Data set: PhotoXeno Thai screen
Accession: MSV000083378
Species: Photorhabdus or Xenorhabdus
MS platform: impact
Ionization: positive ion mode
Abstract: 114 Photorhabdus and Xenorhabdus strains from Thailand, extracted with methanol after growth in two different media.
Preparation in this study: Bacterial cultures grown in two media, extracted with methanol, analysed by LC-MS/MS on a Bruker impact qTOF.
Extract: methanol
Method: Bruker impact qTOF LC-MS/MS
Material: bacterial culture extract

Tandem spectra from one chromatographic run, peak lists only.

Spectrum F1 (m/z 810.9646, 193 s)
138.0544: 260; 168.0656: 181; 170.0813: 364; 188.0917: 999; 204.0871: 113; 218.0658: 138; 405.1505: 94; 421.1449: 199; 608.2292: 364; 609.2315: 108

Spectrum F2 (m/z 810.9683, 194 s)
126.0543: 154; 128.0699: 237; 138.0544: 470; 168.0655: 169; 170.0811: 652; 188.0917: 999; 204.0869: 123; 218.0661: 210; 421.1450: 158; 608.2286: 173

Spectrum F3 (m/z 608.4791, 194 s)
126.0541: 314; 128.0696: 554; 138.0545: 947; 146.0813: 127; 168.0658: 203; 170.0806: 929; 188.0916: 999; 200.0548: 145; 204.0862: 141; 218.0656: 191

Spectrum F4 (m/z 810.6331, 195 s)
126.0542: 176; 128.0699: 228; 138.0543: 422; 168.0655: 196; 170.0810: 653; 188.0918: 999; 204.0868: 122; 218.0662: 195; 421.1448: 138; 608.2293: 185

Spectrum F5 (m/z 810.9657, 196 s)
126.0543: 171; 128.0698: 251; 138.0543: 431; 168.0655: 174; 170.0811: 654; 188.0917: 999; 204.0868: 131; 218.0658: 206; 421.1452: 162; 608.2294: 165

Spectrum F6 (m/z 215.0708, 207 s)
98.0582: 247; 114.0919: 162; 115.0541: 261; 138.1264: 228; 167.0737: 233; 168.0800: 146; 169.0763: 168; 189.0702: 310; 191.0846: 999; 192.0936: 239

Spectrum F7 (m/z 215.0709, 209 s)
98.0581: 183; 103.0533: 169; 114.0894: 177; 115.0533: 229; 130.0640: 165; 132.0802: 155; 169.0769: 146; 191.0858: 999; 192.0907: 245; 211.1432: 171

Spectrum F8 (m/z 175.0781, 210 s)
104.0480: 256; 106.0629: 189; 115.0531: 672; 117.0685: 999; 118.0727: 194; 126.0107: 194; 128.0611: 483; 130.0653: 227; 149.1043: 199; 155.8976: 204

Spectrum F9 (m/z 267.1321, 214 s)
104.0522: 121; 107.0483: 999; 110.0696: 111; 112.0376: 87; 113.9628: 91; 120.0794: 296; 126.1011: 160; 134.0258: 307; 196.0945: 80; 267.1319: 126

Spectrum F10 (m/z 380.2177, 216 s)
129.1005: 859; 156.1034: 681; 231.0958: 642; 247.1266: 789; 248.1130: 783; 259.1361: 757; 266.1252: 579; 272.1592: 712; 338.0271: 999; 378.1685: 802

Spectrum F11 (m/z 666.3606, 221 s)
133.0607: 96; 227.1396: 203; 298.1765: 123; 635.8545: 153; 636.3571: 122; 657.8495: 999; 658.3508: 683; 658.8511: 273; 659.3557: 72; 666.3630: 246

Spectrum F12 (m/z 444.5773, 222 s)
100.0748: 310; 133.0601: 660; 199.1432: 437; 200.1034: 270; 227.1393: 999; 396.8839: 496; 432.8985: 670; 433.2320: 344; 438.9048: 580; 439.2378: 401

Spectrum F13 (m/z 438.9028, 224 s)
120.0824: 578; 133.0612: 691; 289.0332: 713; 300.1449: 913; 302.1740: 702; 302.6683: 713; 308.1554: 999; 392.2061: 637; 435.2310: 545; 438.8974: 686

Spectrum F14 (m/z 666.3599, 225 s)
133.0594: 55; 227.1392: 206; 298.1759: 131; 635.8542: 187; 636.3575: 106; 649.3360: 75; 657.8491: 999; 658.3510: 624; 658.8517: 293; 666.3610: 280

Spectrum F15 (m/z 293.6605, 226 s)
104.0512: 300; 110.0704: 116; 120.0800: 433; 128.1064: 160; 133.0306: 125; 134.0265: 999; 160.0784: 119; 162.0950: 886; 177.0657: 185; 220.0872: 131

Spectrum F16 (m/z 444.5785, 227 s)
100.0744: 400; 133.0599: 731; 199.1447: 463; 200.1031: 345; 227.1389: 999; 396.8828: 589; 432.8992: 704; 433.2316: 400; 438.9035: 571; 439.2378: 414

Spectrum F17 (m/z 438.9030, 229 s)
227.1381: 281; 294.1587: 262; 300.1441: 504; 302.1660: 352; 308.1558: 999; 316.6671: 714; 322.6891: 272; 421.7647: 345; 435.1805: 325; 435.2318: 688

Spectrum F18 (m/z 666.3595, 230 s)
227.1391: 155; 298.1762: 108; 635.8549: 148; 636.3561: 112; 649.3352: 57; 657.8491: 999; 658.3505: 634; 658.8524: 259; 659.3515: 63; 666.3614: 293

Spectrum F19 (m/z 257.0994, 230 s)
114.0902: 674; 126.1014: 210; 129.0519: 140; 130.0642: 385; 132.0431: 355; 142.0855: 146; 164.0919: 152; 183.0911: 169; 194.1363: 391; 257.0996: 999

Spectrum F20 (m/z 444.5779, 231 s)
100.0743: 426; 133.0598: 558; 199.1438: 403; 227.1389: 999; 273.0652: 511; 396.8827: 610; 432.8991: 662; 433.2330: 537; 438.9018: 680; 439.2361: 473

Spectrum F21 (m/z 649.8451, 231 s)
133.0598: 84; 227.1387: 253; 298.1757: 117; 618.8445: 181; 619.3427: 159; 640.8386: 999; 641.3373: 864; 641.8372: 368; 642.3385: 107; 649.8495: 248

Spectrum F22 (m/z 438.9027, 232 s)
104.0513: 572; 217.1076: 599; 294.1603: 621; 302.1721: 779; 308.1562: 639; 325.1483: 716; 327.1110: 518; 434.8912: 999; 435.2294: 810; 436.2012: 500

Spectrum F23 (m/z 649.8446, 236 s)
133.0600: 92; 227.1387: 295; 298.1756: 188; 619.3365: 237; 619.8387: 114; 640.8386: 284; 641.3320: 999; 641.8328: 571; 642.3331: 195; 649.8458: 334

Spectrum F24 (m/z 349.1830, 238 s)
120.0789: 41; 128.1061: 999; 129.1083: 96; 132.1012: 390; 156.1017: 92; 174.1127: 174; 349.1831: 95

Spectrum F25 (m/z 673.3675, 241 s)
227.1393: 79; 241.1544: 127; 244.1291: 119; 312.1920: 94; 642.8626: 204; 643.3647: 117; 664.8568: 999; 665.3586: 707; 665.8601: 299; 673.3707: 242

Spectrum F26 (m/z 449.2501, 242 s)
100.0747: 371; 133.0598: 963; 200.1032: 396; 227.1383: 624; 241.1541: 789; 401.2205: 999; 437.9051: 694; 443.9078: 563; 445.2362: 450; 449.2498: 486

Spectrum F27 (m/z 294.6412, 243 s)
102.0533: 103; 103.0536: 117; 110.0704: 66; 120.0799: 999; 129.1012: 141; 136.0763: 66; 192.0937: 66; 193.1340: 162; 201.0558: 72; 220.0879: 156

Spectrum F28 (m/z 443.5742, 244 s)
133.0607: 288; 201.1222: 399; 211.1437: 206; 271.1050: 248; 287.0202: 419; 333.2206: 501; 333.7200: 213; 385.7127: 999; 386.2152: 279; 441.3007: 277

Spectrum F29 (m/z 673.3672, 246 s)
227.1389: 72; 241.1545: 111; 312.1914: 74; 642.8629: 149; 643.3622: 98; 664.8572: 999; 665.3581: 690; 665.8591: 296; 666.3605: 86; 673.3713: 280

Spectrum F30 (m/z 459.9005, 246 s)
104.0516: 452; 129.1017: 187; 132.0645: 337; 147.1123: 68; 235.0935: 117; 240.1343: 80; 443.9004: 118; 444.2336: 87; 454.2267: 57; 459.9009: 999

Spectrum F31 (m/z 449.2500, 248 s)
128.1055: 284; 133.0597: 257; 174.1119: 330; 201.1238: 457; 241.1546: 378; 279.1684: 221; 333.2205: 999; 333.7227: 519; 446.2663: 242; 447.2794: 586

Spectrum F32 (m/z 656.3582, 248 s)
227.1396: 105; 241.1543: 160; 312.1907: 79; 625.8516: 196; 626.3522: 125; 647.8466: 999; 648.3470: 910; 648.8474: 356; 649.3496: 109; 656.3607: 283

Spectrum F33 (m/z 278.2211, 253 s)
114.0906: 468; 120.0802: 599; 142.0864: 220; 192.0933: 298; 203.0859: 131; 205.1008: 169; 220.0884: 999; 221.0923: 189; 230.1975: 283; 235.1123: 130

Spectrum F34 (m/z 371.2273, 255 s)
112.0847: 277; 126.1020: 246; 129.0698: 277; 129.1021: 238; 133.0857: 383; 136.0748: 287; 173.0429: 267; 194.0928: 289; 196.0939: 999; 197.0966: 288

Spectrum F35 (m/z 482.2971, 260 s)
120.0800: 999; 158.0605: 422; 160.0756: 792; 166.0864: 382; 173.0924: 162; 175.0865: 272; 186.0550: 417; 211.1215: 175; 475.1955: 600; 475.6979: 363

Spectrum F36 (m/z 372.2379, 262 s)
126.1023: 41; 159.0918: 71; 188.0705: 82; 205.0967: 32; 230.1644: 36; 239.1863: 22; 279.1981: 331; 279.6995: 109; 280.2005: 22; 372.2378: 999

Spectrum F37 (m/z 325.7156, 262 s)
104.0516: 601; 116.0698: 284; 129.1013: 999; 146.0623: 216; 150.0580: 284; 169.1334: 440; 197.1281: 155; 226.1548: 929; 249.1311: 404; 269.1738: 466

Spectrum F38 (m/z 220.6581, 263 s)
103.0529: 255; 105.0685: 248; 107.0479: 999; 120.0804: 250; 131.0492: 393; 148.0748: 422; 149.0805: 131; 177.1395: 281; 191.0859: 401; 192.0919: 461

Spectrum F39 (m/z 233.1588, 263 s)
112.0873: 355; 114.0907: 291; 115.0848: 286; 126.1030: 299; 129.1006: 326; 159.0907: 411; 173.0414: 655; 185.1657: 326; 220.1441: 999; 233.1564: 366

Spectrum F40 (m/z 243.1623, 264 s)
105.0688: 999; 112.0863: 251; 115.0864: 190; 122.0958: 370; 130.0645: 540; 159.0911: 292; 170.0600: 167; 188.0711: 406; 188.1501: 198; 233.1582: 232

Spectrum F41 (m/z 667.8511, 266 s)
345.0909: 999; 346.0939: 154; 633.3591: 99; 654.8541: 244; 655.3560: 604; 655.8537: 272; 656.3508: 122; 659.3396: 100; 663.3657: 93; 663.8638: 118

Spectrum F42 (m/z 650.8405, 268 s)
227.1387: 288; 298.1754: 131; 372.2391: 67; 620.3353: 194; 620.8375: 131; 642.3301: 999; 642.8318: 686; 643.3309: 222; 643.8279: 73; 650.8437: 287

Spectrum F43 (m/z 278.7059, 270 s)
131.0485: 151; 191.0849: 53; 192.0930: 374; 193.0973: 62; 203.0850: 153; 204.0928: 67; 205.1018: 122; 220.0882: 999; 221.0914: 180; 235.1115: 179

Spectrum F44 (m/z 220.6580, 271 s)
103.0536: 229; 104.0531: 105; 107.0478: 222; 117.0698: 170; 120.0801: 122; 130.0669: 140; 141.0690: 296; 189.0714: 219; 191.0866: 999; 192.0925: 229

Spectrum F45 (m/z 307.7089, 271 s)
114.0532: 345; 114.0905: 883; 142.0854: 999; 171.1503: 658; 185.1651: 452; 188.1751: 429; 199.1456: 416; 199.1604: 262; 213.1599: 992; 305.1107: 643

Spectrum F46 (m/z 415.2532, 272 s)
104.0695: 141; 120.0797: 999; 121.0840: 63; 149.0228: 53; 162.0913: 253; 166.0863: 415; 183.1489: 58; 201.0544: 72; 208.0977: 140; 297.0768: 91

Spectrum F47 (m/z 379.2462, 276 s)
112.0860: 26; 126.1017: 49; 159.0915: 69; 188.0706: 88; 205.0970: 33; 230.1651: 50; 256.2130: 27; 286.2057: 366; 286.7071: 112; 379.2452: 999

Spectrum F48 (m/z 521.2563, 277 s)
159.0914: 47; 188.0708: 67; 213.1226: 57; 286.2059: 218; 286.7072: 66; 379.2459: 999; 379.7469: 456; 380.2482: 115; 521.2566: 78

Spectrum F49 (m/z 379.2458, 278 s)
112.0858: 21; 126.1018: 38; 159.0916: 58; 188.0705: 73; 205.0970: 30; 230.1649: 37; 256.2129: 20; 286.2055: 302; 286.7070: 90; 379.2454: 999

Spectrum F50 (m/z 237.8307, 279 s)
105.0686: 332; 112.0857: 363; 115.0854: 176; 130.0642: 290; 132.0794: 347; 157.1078: 220; 158.0844: 165; 159.0916: 999; 188.0706: 427; 237.8310: 355

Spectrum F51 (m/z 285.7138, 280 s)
115.0851: 291; 120.0800: 254; 126.1019: 395; 130.0638: 423; 159.0920: 307; 188.0706: 448; 188.1500: 233; 221.0917: 563; 237.8320: 436; 285.7148: 999

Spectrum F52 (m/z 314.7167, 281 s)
112.0855: 146; 114.0902: 439; 126.1020: 141; 130.0640: 155; 142.0853: 277; 188.0706: 560; 205.0974: 213; 237.8306: 181; 253.1660: 145; 314.7166: 999

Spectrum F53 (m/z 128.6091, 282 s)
95.0479: 368; 102.0435: 343; 103.0530: 999; 104.0284: 126; 105.0415: 121; 105.0692: 161; 114.1043: 111; 117.0014: 101; 117.0569: 116; 127.0539: 136

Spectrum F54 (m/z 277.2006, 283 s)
112.0862: 140; 115.0854: 174; 126.1022: 126; 192.0930: 308; 203.0850: 133; 205.1014: 191; 220.0882: 999; 221.0920: 148; 221.1598: 132; 235.1112: 136

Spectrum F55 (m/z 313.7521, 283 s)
114.0902: 999; 115.0936: 71; 142.0855: 931; 143.0889: 72; 185.1647: 189; 188.1757: 242; 196.1331: 83; 213.1597: 453; 301.2597: 95; 313.7522: 91

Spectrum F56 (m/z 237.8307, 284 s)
105.0689: 556; 112.0857: 402; 115.0858: 287; 120.0798: 999; 122.0956: 173; 126.1022: 363; 159.0918: 330; 188.1507: 450; 221.1596: 240; 225.1705: 150

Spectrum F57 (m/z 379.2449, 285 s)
126.1016: 30; 159.0915: 47; 188.0705: 61; 205.0971: 23; 230.1645: 36; 256.2128: 18; 286.2058: 282; 286.7071: 78; 349.7219: 16; 379.2454: 999

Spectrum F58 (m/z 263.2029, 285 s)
101.0586: 45; 103.0527: 243; 120.0795: 86; 131.0484: 999; 132.0523: 80; 146.0596: 52; 183.0928: 61; 203.1540: 67; 249.1595: 111; 261.1368: 70

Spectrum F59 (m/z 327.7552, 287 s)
114.0901: 999; 118.0670: 191; 120.0786: 204; 131.0490: 295; 142.0856: 930; 171.1486: 182; 185.1643: 462; 213.1604: 614; 220.1488: 197; 326.2433: 415

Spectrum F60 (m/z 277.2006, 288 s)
105.0685: 59; 191.0850: 73; 192.0938: 344; 203.0864: 116; 204.0925: 60; 205.1017: 150; 220.0883: 999; 221.0919: 85; 235.1114: 138

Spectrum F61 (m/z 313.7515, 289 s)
114.0902: 881; 142.0855: 999; 185.1647: 199; 188.1755: 267; 196.1329: 93; 213.1599: 492; 214.1630: 65; 220.1675: 85; 301.2594: 131; 313.7520: 148

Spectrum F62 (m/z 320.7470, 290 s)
114.0902: 999; 120.0792: 242; 128.0700: 675; 131.0486: 174; 142.0858: 863; 157.1331: 321; 185.1293: 492; 213.1671: 164; 230.1953: 168; 298.2124: 410

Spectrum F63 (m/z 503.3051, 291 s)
97.0274: 254; 120.0795: 567; 129.1020: 268; 133.0856: 999; 136.0626: 432; 177.1123: 254; 183.1483: 415; 199.1814: 161; 211.1450: 316; 219.1481: 202

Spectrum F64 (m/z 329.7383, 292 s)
114.0903: 999; 115.0935: 83; 118.0677: 96; 142.0858: 358; 171.1493: 350; 185.1653: 83; 188.1759: 64; 199.1431: 69; 213.1691: 123; 230.1978: 132

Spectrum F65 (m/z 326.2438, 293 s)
114.0902: 999; 115.0931: 71; 118.0675: 150; 142.0859: 413; 171.1489: 400; 185.1646: 86; 188.1755: 66; 199.1437: 92; 213.1658: 76; 230.1977: 136

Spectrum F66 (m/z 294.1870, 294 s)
112.0857: 257; 130.0647: 323; 146.0591: 242; 159.0914: 473; 185.1031: 266; 188.0706: 812; 205.0973: 256; 225.1709: 274; 253.1657: 999; 270.1925: 350

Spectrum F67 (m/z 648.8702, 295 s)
227.1391: 90; 241.1544: 72; 298.1756: 53; 618.3644: 167; 618.8652: 104; 640.3593: 999; 640.8602: 622; 641.3620: 240; 641.8624: 66; 648.8718: 251

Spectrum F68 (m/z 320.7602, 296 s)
100.1108: 140; 114.0903: 977; 142.0856: 999; 156.1015: 104; 188.1757: 270; 199.1807: 97; 213.1595: 176; 227.1752: 365; 288.1603: 123; 320.7599: 119

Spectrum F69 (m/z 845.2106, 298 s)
136.0607: 830; 137.0625: 42; 348.0708: 999; 349.0746: 146; 410.0239: 49; 540.0355: 62; 845.2200: 42

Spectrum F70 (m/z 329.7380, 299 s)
100.0741: 43; 114.0902: 999; 131.1283: 45; 142.0855: 848; 185.1647: 388; 213.1604: 506; 230.1973: 179; 326.2447: 434

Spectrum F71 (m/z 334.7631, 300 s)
114.0903: 999; 115.0937: 65; 142.0856: 905; 143.0890: 63; 185.1647: 443; 213.1605: 534; 230.1976: 177; 326.2449: 456; 327.2481: 90; 334.7629: 164

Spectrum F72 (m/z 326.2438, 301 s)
99.0420: 363; 114.0895: 674; 130.0653: 323; 159.0433: 320; 164.9987: 447; 171.1487: 397; 172.0383: 442; 196.0938: 999; 197.0974: 385; 232.1339: 354

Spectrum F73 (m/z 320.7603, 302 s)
100.1107: 999; 114.0903: 787; 128.1064: 235; 142.0856: 919; 156.1015: 178; 185.1644: 142; 188.1752: 267; 213.1596: 284; 227.1749: 324; 320.7589: 169

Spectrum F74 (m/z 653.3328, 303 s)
133.0594: 38; 199.1426: 37; 227.1388: 165; 241.1543: 53; 298.1754: 112; 641.3542: 35; 643.8193: 188; 644.3217: 122; 644.8216: 67; 653.3342: 999

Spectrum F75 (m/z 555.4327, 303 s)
126.0546: 252; 132.0657: 286; 136.0604: 227; 211.1441: 450; 229.1577: 454; 247.1097: 794; 270.1805: 266; 326.2063: 999; 327.2076: 271; 421.1291: 479

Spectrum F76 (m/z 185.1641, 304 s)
97.9674: 999; 100.9313: 525; 105.0681: 208; 113.9618: 355; 115.0522: 351; 116.9700: 201; 117.9341: 174; 128.0679: 198; 128.9385: 235; 183.0922: 218

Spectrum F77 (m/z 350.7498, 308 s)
114.0901: 302; 118.0674: 999; 142.0858: 344; 173.0420: 499; 213.1627: 81; 217.1372: 241; 245.1316: 117; 343.2812: 537; 344.2844: 108; 350.7483: 141

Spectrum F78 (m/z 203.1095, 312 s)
95.0842: 177; 106.0641: 608; 115.0551: 159; 117.0558: 221; 117.9333: 141; 118.0642: 999; 129.0686: 149; 135.0903: 529; 146.0588: 147; 155.0589: 205

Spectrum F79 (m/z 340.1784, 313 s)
100.1107: 999; 114.0903: 262; 142.0856: 410; 185.1646: 168; 199.1803: 162; 213.1606: 212; 227.1753: 228; 230.1973: 116; 326.2461: 120; 340.1778: 119

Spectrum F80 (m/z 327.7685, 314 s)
100.1107: 999; 114.0902: 681; 128.1063: 329; 142.0856: 685; 156.1013: 348; 188.1760: 257; 199.1796: 152; 213.1602: 158; 227.1756: 341; 327.7671: 209

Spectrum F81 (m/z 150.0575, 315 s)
102.0454: 154; 103.0526: 999; 105.0428: 105; 115.0540: 256; 117.0559: 97; 128.0600: 99; 131.0488: 149; 133.0091: 128; 135.0282: 105; 147.0893: 105

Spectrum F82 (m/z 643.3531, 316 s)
227.1389: 164; 298.1765: 194; 612.8471: 188; 613.3497: 124; 626.3298: 50; 634.8425: 999; 635.3439: 550; 635.8448: 272; 636.3450: 82; 643.3558: 258

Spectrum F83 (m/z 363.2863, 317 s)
114.0901: 738; 133.0855: 311; 142.0857: 999; 144.0764: 265; 185.1649: 359; 188.1757: 343; 213.1598: 686; 326.2439: 690; 359.6854: 215; 363.2866: 413

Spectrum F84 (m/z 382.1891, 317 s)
120.0798: 42; 133.0854: 36; 134.0258: 73; 188.0701: 39; 286.2074: 52; 379.1811: 102; 379.2456: 190; 379.6808: 57; 379.7459: 95; 382.1888: 999

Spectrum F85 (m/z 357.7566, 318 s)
100.1108: 900; 114.0905: 685; 118.0674: 999; 133.0853: 555; 142.0855: 682; 144.0765: 394; 166.0906: 371; 177.1110: 219; 185.1649: 290; 343.2816: 389

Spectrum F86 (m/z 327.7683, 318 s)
100.1107: 999; 114.0900: 488; 128.1059: 256; 142.0854: 458; 156.1017: 226; 188.1749: 96; 202.1909: 179; 213.1590: 98; 227.1747: 249; 327.7663: 136

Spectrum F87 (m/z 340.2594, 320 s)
100.1109: 462; 102.0663: 65; 114.0904: 999; 115.0931: 73; 128.1060: 92; 133.0849: 60; 142.0856: 438; 185.1651: 97; 213.1605: 150; 326.2452: 56

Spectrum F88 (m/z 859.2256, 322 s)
136.0610: 777; 137.0632: 45; 348.0701: 999; 349.0729: 117; 410.0260: 46; 540.0352: 76; 859.2289: 41

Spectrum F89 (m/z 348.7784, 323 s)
100.1107: 999; 114.0904: 392; 128.1064: 194; 142.0856: 316; 156.1015: 162; 199.1804: 142; 227.1771: 131; 340.2609: 135; 343.2812: 286; 348.7785: 86

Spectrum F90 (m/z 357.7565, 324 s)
102.0660: 583; 114.0907: 207; 118.0676: 718; 124.0798: 426; 132.0648: 308; 133.0853: 999; 142.0863: 218; 155.0987: 210; 177.1119: 327; 217.1368: 241

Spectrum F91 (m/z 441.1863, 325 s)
96.0427: 109; 97.0270: 166; 120.0808: 111; 126.0547: 159; 136.0610: 999; 144.0649: 256; 231.1420: 96; 232.1316: 88; 250.1442: 107; 348.0716: 160

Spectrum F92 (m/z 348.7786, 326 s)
100.1106: 999; 114.0904: 450; 128.1061: 213; 142.0855: 434; 156.1016: 179; 199.1805: 143; 227.1765: 195; 340.2599: 177; 343.2811: 250; 348.7779: 166

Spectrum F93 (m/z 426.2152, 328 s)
96.0435: 85; 126.0543: 186; 136.0612: 469; 144.0649: 214; 236.1646: 49; 284.1851: 48; 348.0710: 363; 422.2592: 67; 423.2076: 47; 426.2153: 999

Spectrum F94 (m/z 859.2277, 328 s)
136.0610: 761; 137.0637: 40; 348.0705: 999; 349.0732: 109; 410.0261: 47; 540.0349: 76; 859.2278: 41

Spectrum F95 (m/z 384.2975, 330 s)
102.0661: 295; 124.0797: 211; 133.0851: 595; 134.0262: 999; 146.0934: 61; 155.0983: 138; 165.9995: 79; 173.0415: 108; 177.1120: 186; 326.2424: 45

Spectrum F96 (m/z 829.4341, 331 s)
97.0268: 279; 133.0845: 140; 134.0251: 116; 136.0610: 313; 348.0738: 281; 358.1993: 136; 439.7781: 95; 455.2510: 191; 456.2546: 114; 829.4373: 999

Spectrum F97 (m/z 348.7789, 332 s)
100.1107: 999; 114.0905: 237; 128.1065: 83; 142.0854: 229; 156.1022: 69; 185.1646: 69; 213.1596: 97; 227.1767: 98; 340.2597: 142; 348.7786: 122

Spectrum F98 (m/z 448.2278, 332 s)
133.0851: 19; 150.0575: 11; 201.0554: 15; 274.1393: 10; 297.0760: 95; 298.0789: 24; 437.2357: 22; 445.2193: 29; 445.7233: 20; 448.2276: 999

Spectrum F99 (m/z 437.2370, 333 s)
99.0430: 394; 111.0428: 299; 133.0854: 999; 144.0761: 289; 177.1127: 350; 230.1139: 269; 252.1284: 239; 349.1849: 195; 393.2093: 198; 437.2354: 330

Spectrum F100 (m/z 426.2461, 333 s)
111.0429: 260; 122.0640: 168; 133.0853: 999; 136.0603: 200; 144.0762: 454; 166.0898: 350; 177.1118: 239; 215.1073: 164; 336.2138: 206; 348.0703: 184
